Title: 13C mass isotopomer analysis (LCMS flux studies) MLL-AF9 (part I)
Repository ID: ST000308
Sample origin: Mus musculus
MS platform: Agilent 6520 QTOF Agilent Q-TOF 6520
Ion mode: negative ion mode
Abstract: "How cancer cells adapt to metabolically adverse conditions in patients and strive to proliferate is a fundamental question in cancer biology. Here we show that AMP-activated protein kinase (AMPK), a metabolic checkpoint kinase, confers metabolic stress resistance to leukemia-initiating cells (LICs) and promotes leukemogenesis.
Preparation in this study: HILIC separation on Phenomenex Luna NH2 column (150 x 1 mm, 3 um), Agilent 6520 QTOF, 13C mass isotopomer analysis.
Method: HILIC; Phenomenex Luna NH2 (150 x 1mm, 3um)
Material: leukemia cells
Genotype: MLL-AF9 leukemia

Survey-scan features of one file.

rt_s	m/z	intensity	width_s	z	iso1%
2048	331.101	1.3e3	74	-	-
2049	330.918	2.1e3	39	-	-
2049	466.123	2.0e3	12	-	-
2050	865.607	2.8e3	53	-	-
2050	130.992	1.3e3	15	-	-
2053	247.042	5.8e3	9	-	-
2053	672.593	1.5e3	13	-	-
2053	833.634	1.4e3	27	-	-
2055	824.513	1.9e3	37	-	-
2057	326.037	1.8e3	8	-	-
2057	325.182	1.4e3	59	-	-
2058	821.594	2.1e3	19	-	-
2058	445.229	1.3e3	55	-	-
2060	824.501	1.9e3	24	-	-
2063	261.057	1.5e3	16	-	-
2064	663.539	1.4e3	30	-	-
2065	866.601	1.7e3	32	-	-
2065	600.509	1.6e3	13	-	-
2065	359.114	1.3e3	27	-	-
2067	210.933	1.2e3	6	-	-
2068	330.919	2.1e3	11	-	-
2074	208.932	2.2e3	8	-	-
2074	466.150	1.8e3	23	-	-
2075	865.608	2.7e3	15	-	-
2077	443.234	2.7e3	32	-	-
2077	824.511	2.0e3	8	-	-
2078	600.227	1.4e3	7	-	-
2079	666.300	1.6e3	61	-	-
2080	825.499	1.3e3	12	-	-
2082	703.517	1.5e3	13	-	-
2084	662.544	2.2e3	16	-	-
2088	634.507	1.4e3	19	1	41
